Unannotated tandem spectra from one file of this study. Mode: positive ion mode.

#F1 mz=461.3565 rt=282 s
298.1908,26
314.2025,16
340.0736,14
416.4074,17
424.3657,15
425.4340,14
442.2599,100
443.2525,54
444.2732,16
451.4637,23

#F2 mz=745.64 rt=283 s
403.0708,26
527.2024,35
554.8667,70
555.4883,26
581.2089,43
583.2335,26
625.0708,25
726.6093,55
727.4156,56
728.3153,100

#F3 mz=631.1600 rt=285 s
288.0861,18
451.3834,19
468.1902,18
516.3040,26
586.3999,24
612.2606,100
613.3503,66
614.4021,30
621.0255,38
622.2002,24

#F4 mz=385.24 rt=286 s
129.1159,63
171.1111,100
180.1625,17
236.2828,38
254.2690,73
287.1335,14
366.2368,57
367.2913,77
368.2605,48
375.3849,24

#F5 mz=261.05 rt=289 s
129.1073,29
148.1644,48
172.1454,20
173.1321,17
214.2427,16
215.1763,16
242.1668,47
243.1777,100
244.2758,98
252.0024,22

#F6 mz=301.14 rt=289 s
185.1535,9
186.1962,10
245.0741,14
255.1097,8
256.1475,9
273.1774,7
282.1996,22
283.1286,100
284.1002,21
292.3637,9

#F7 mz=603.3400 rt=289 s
330.2194,25
378.3198,22
380.3621,100
422.2615,96
423.3108,28
511.3772,99
584.2969,43
585.3486,99
586.4259,37
594.5127,21

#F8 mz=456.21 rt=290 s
180.0917,10
276.1435,15
294.2198,7
325.3224,11
347.1144,18
420.1980,7
437.1902,29
438.2372,100
446.0453,9
447.0159,9

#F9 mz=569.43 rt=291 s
225.9272,47
227.1134,30
323.3292,20
389.3299,25
509.1185,27
550.2997,100
551.2183,92
552.2411,53
559.6118,83
560.5837,27

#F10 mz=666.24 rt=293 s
324.1252,16
342.2768,19
486.2404,12
504.3773,25
527.2336,15
630.3318,15
647.4084,47
648.3195,100
649.2229,17
656.5502,15

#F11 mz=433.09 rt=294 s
207.1068,61
272.1673,14
327.0636,13
353.1840,23
365.1523,100
387.0666,98
414.2456,37
415.2440,49
423.1471,13
424.0961,19

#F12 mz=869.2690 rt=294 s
527.2651,100
528.2292,99
529.2543,38
690.9452,16
708.4043,22
723.9637,14
790.4860,15
852.3475,42
853.3463,43
854.3245,56

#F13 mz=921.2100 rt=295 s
491.1848,31
627.2323,100
628.2845,48
785.3025,79
786.3237,47
839.5784,22
901.5208,33
902.3878,25
903.4747,40
904.4244,43

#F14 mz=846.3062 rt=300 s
596.2573,46
597.1414,19
677.1417,31
686.0938,16
687.3698,20
804.4596,16
805.4800,19
829.3544,48
830.4326,100
831.3582,47

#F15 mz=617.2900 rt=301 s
445.3466,14
517.2305,12
557.2188,100
558.2739,48
559.1918,15
598.4121,42
599.3234,50
600.3599,23
607.0875,20
607.9948,11

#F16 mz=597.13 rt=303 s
310.1752,41
425.3714,42
426.3117,95
434.2886,64
506.3600,42
515.2598,46
516.0983,45
528.2704,55
578.2972,100
579.3179,74

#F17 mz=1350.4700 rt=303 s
614.1865,14
683.4579,14
1063.3156,19
1225.5494,27
1254.4645,16
1305.2180,22
1329.9370,20
1331.1930,100
1332.3857,48
1333.5432,24

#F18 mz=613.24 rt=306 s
330.2844,17
568.2604,16
576.2648,17
593.7858,17
594.4541,100
595.3555,60
596.2122,17
602.7873,14
603.5352,41
604.5293,18

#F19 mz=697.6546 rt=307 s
357.1725,33
639.1217,34
654.1770,34
655.1766,35
677.3873,51
680.4722,58
681.3984,81
682.4382,50
683.3439,58
686.9224,100

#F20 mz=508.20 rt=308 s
311.3171,14
328.0998,35
345.2959,26
347.1851,100
426.3334,49
489.2838,45
490.2707,34
491.2530,17
498.0827,21
499.0944,21

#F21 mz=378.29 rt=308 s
262.1617,19
332.1784,17
333.2621,18
341.3520,16
342.3381,18
359.2324,100
360.2433,94
361.2060,48
368.1669,17
369.1098,42

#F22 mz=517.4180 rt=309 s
176.1240,13
387.2228,15
475.3912,14
482.2833,14
483.2943,15
500.3063,100
501.2953,93
502.3628,22
509.5753,38
510.4120,14

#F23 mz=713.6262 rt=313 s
438.2695,26
527.3267,53
535.1930,42
552.2988,22
553.3319,22
670.1660,43
671.3120,24
696.3141,100
697.3077,75
698.3314,33

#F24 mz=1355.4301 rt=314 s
1029.2765,33
1030.4407,36
1174.3610,31
1191.4066,58
1192.4497,59
1293.3320,88
1294.4021,100
1295.3796,50
1296.4524,25
1336.4170,28

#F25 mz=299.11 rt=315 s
208.1091,42
209.2031,33
211.1643,50
225.1461,21
226.1263,65
271.1176,97
280.1160,59
281.2097,100
282.1411,20
290.2767,18

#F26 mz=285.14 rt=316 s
152.0089,23
182.0359,100
200.1239,98
239.1760,23
240.1773,18
257.2417,24
266.1159,65
267.1664,88
268.0971,78
269.1460,17

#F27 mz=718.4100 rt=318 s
545.6205,15
597.0639,23
598.2327,26
673.3524,19
674.4722,16
681.3307,23
699.3489,100
700.2479,65
701.3054,31
708.1576,24

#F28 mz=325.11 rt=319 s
162.0987,11
195.1048,4
211.1834,7
279.2368,4
280.2882,4
288.1374,17
296.1944,4
306.1651,100
307.2031,17
315.1815,5

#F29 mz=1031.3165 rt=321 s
527.1589,100
528.1954,89
529.3015,29
708.5507,28
709.3395,34
865.9149,37
870.4110,51
972.2574,29
988.3777,40
1014.4413,67

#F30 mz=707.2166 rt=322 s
365.1745,100
366.1913,94
367.2880,4
528.1893,4
588.1697,4
689.6562,9
690.4823,17
691.4760,12
698.6848,5
699.4949,5

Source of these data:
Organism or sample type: Bacillus
Acquired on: LTQ FT
Study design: Bacterial colonies of many Bacillus and Pseudomonas strains were analysed by nanoDESI MS/MS to build a molecular network of their metabolites. The design compares strains across two genera without treatments.
Sample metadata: material: bacterial colony; method: nanoDESI LTQ FT
Title: MS/MS networking guided analysis of molecule and gene cluster families - Figure 1
